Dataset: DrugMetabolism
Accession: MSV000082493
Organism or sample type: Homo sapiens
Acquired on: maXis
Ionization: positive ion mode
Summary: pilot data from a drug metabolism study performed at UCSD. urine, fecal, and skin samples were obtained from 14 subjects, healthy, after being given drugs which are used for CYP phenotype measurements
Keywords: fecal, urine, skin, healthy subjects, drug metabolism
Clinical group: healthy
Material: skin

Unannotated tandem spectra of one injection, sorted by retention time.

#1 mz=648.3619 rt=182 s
m/z 89.0554 intensidad 26
m/z 133.0822 intensidad 56
m/z 144.0736 intensidad 25
m/z 166.0893 intensidad 23
m/z 177.1118 intensidad 16
m/z 188.1025 intensidad 37
m/z 210.1179 intensidad 28
m/z 254.1391 intensidad 16
m/z 305.1353 intensidad 13
m/z 335.1865 intensidad 14
m/z 337.1041 intensidad 225
m/z 338.1071 intensidad 43
m/z 637.3611 intensidad 22
m/z 637.8769 intensidad 23
m/z 645.3520 intensidad 59
m/z 645.8785 intensidad 89
m/z 646.3838 intensidad 41
m/z 648.3625 intensidad 999

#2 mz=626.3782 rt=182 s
m/z 89.0550 intensidad 169
m/z 124.0778 intensidad 45
m/z 133.0833 intensidad 279
m/z 155.0977 intensidad 55
m/z 175.0934 intensidad 31
m/z 177.1105 intensidad 212
m/z 199.1223 intensidad 115
m/z 221.1376 intensidad 120
m/z 243.1526 intensidad 80
m/z 265.1645 intensidad 50
m/z 331.9569 intensidad 31
m/z 478.9835 intensidad 32
m/z 541.0103 intensidad 59
m/z 615.8641 intensidad 29
m/z 622.0292 intensidad 58
m/z 623.0306 intensidad 999
m/z 624.0348 intensidad 272
m/z 624.3730 intensidad 33

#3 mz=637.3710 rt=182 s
m/z 89.0545 intensidad 364
m/z 122.0611 intensidad 145
m/z 133.0831 intensidad 999
m/z 144.0753 intensidad 207
m/z 166.0874 intensidad 484
m/z 177.1099 intensidad 509
m/z 188.1021 intensidad 509
m/z 199.1184 intensidad 132
m/z 210.1170 intensidad 757
m/z 232.1279 intensidad 641
m/z 254.1422 intensidad 339
m/z 276.1528 intensidad 170
m/z 397.2563 intensidad 134
m/z 633.8082 intensidad 178
m/z 633.8441 intensidad 263
m/z 634.3378 intensidad 141
m/z 634.8432 intensidad 165
m/z 637.3643 intensidad 180

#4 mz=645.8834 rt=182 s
m/z 80.0472 intensidad 142
m/z 89.0529 intensidad 388
m/z 102.0645 intensidad 197
m/z 133.0838 intensidad 857
m/z 155.0951 intensidad 179
m/z 166.0871 intensidad 193
m/z 177.1115 intensidad 999
m/z 199.1271 intensidad 232
m/z 210.1133 intensidad 156
m/z 221.1341 intensidad 225
m/z 243.1479 intensidad 200
m/z 265.1651 intensidad 267
m/z 283.1934 intensidad 121
m/z 337.1084 intensidad 374
m/z 637.3810 intensidad 267
m/z 637.8672 intensidad 249
m/z 643.9947 intensidad 165
m/z 645.8799 intensidad 374

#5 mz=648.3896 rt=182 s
m/z 89.0551 intensidad 316
m/z 133.0835 intensidad 664
m/z 146.0933 intensidad 69
m/z 155.0931 intensidad 58
m/z 177.1120 intensidad 373
m/z 199.1233 intensidad 163
m/z 221.1374 intensidad 270
m/z 243.1567 intensidad 124
m/z 265.1628 intensidad 73
m/z 327.2049 intensidad 64
m/z 333.1716 intensidad 49
m/z 335.1837 intensidad 94
m/z 337.1039 intensidad 999
m/z 338.1115 intensidad 168
m/z 349.2032 intensidad 73
m/z 443.2313 intensidad 52
m/z 645.8755 intensidad 53
m/z 646.3898 intensidad 81

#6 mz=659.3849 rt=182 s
m/z 89.0551 intensidad 403
m/z 133.0828 intensidad 351
m/z 144.0721 intensidad 180
m/z 166.0862 intensidad 178
m/z 177.1097 intensidad 211
m/z 181.0481 intensidad 999
m/z 182.0487 intensidad 182
m/z 188.1031 intensidad 255
m/z 210.1153 intensidad 124
m/z 232.1281 intensidad 153
m/z 254.1464 intensidad 177
m/z 337.1075 intensidad 104
m/z 343.1001 intensidad 365
m/z 655.8542 intensidad 91
m/z 656.3643 intensidad 118
m/z 656.9139 intensidad 87
m/z 657.3594 intensidad 120
m/z 657.4074 intensidad 85

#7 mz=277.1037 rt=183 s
m/z 105.0310 intensidad 64
m/z 120.0543 intensidad 38
m/z 139.0705 intensidad 32
m/z 143.0833 intensidad 41
m/z 161.0945 intensidad 38
m/z 174.1277 intensidad 43
m/z 181.0885 intensidad 58
m/z 181.9662 intensidad 46
m/z 193.0840 intensidad 38
m/z 215.0651 intensidad 47
m/z 218.1500 intensidad 35
m/z 223.0509 intensidad 38
m/z 254.1351 intensidad 41
m/z 254.9495 intensidad 54
m/z 255.1219 intensidad 43
m/z 256.1267 intensidad 50
m/z 259.0845 intensidad 37
m/z 277.1049 intensidad 999

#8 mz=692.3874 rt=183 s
m/z 89.0551 intensidad 10
m/z 133.0849 intensidad 36
m/z 146.0901 intensidad 13
m/z 166.0874 intensidad 17
m/z 177.1103 intensidad 26
m/z 337.1096 intensidad 12
m/z 337.2083 intensidad 17
m/z 349.2022 intensidad 15
m/z 351.1938 intensidad 12
m/z 379.2115 intensidad 12
m/z 391.1731 intensidad 11
m/z 628.3814 intensidad 11
m/z 681.3956 intensidad 27
m/z 682.3989 intensidad 12
m/z 689.3708 intensidad 27
m/z 689.9095 intensidad 88
m/z 690.4139 intensidad 97
m/z 692.3876 intensidad 999

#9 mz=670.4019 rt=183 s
m/z 87.0404 intensidad 216
m/z 89.0544 intensidad 609
m/z 124.0805 intensidad 191
m/z 131.0691 intensidad 231
m/z 133.0838 intensidad 999
m/z 144.0755 intensidad 291
m/z 155.0983 intensidad 239
m/z 177.1112 intensidad 723
m/z 199.1245 intensidad 142
m/z 221.1378 intensidad 288
m/z 243.1540 intensidad 149
m/z 309.1931 intensidad 147
m/z 353.2267 intensidad 184
m/z 365.1829 intensidad 154
m/z 667.3716 intensidad 350
m/z 667.8999 intensidad 298
m/z 668.3931 intensidad 271
m/z 668.8850 intensidad 184

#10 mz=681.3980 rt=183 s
m/z 89.0553 intensidad 563
m/z 133.0823 intensidad 462
m/z 166.0866 intensidad 383
m/z 175.0987 intensidad 113
m/z 177.1113 intensidad 134
m/z 188.0990 intensidad 204
m/z 210.1138 intensidad 242
m/z 221.1327 intensidad 164
m/z 232.1223 intensidad 179
m/z 337.1010 intensidad 398
m/z 338.1101 intensidad 131
m/z 365.1377 intensidad 999
m/z 365.1990 intensidad 114
m/z 366.1429 intensidad 235
m/z 367.1760 intensidad 181
m/z 677.8639 intensidad 145
m/z 678.3693 intensidad 162
m/z 679.3639 intensidad 139

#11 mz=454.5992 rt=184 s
m/z 89.0539 intensidad 993
m/z 102.0619 intensidad 153
m/z 124.0769 intensidad 472
m/z 133.0843 intensidad 999
m/z 144.0734 intensidad 580
m/z 155.0968 intensidad 253
m/z 168.1046 intensidad 212
m/z 177.1122 intensidad 418
m/z 188.1035 intensidad 424
m/z 207.1335 intensidad 137
m/z 221.1366 intensidad 250
m/z 305.1596 intensidad 134
m/z 357.2607 intensidad 128
m/z 362.2309 intensidad 128
m/z 452.2363 intensidad 234
m/z 452.2714 intensidad 412
m/z 452.8628 intensidad 137
m/z 452.9088 intensidad 472

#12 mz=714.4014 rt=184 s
m/z 101.0593 intensidad 12
m/z 133.0854 intensidad 21
m/z 144.0760 intensidad 16
m/z 157.0982 intensidad 13
m/z 159.0972 intensidad 16
m/z 166.0872 intensidad 14
m/z 177.1149 intensidad 15
m/z 181.0493 intensidad 11
m/z 210.1132 intensidad 20
m/z 254.1448 intensidad 16
m/z 273.1475 intensidad 13
m/z 289.1785 intensidad 12
m/z 703.4105 intensidad 11
m/z 703.9159 intensidad 24
m/z 711.3971 intensidad 57
m/z 711.9247 intensidad 125
m/z 712.4181 intensidad 73
m/z 714.4019 intensidad 999
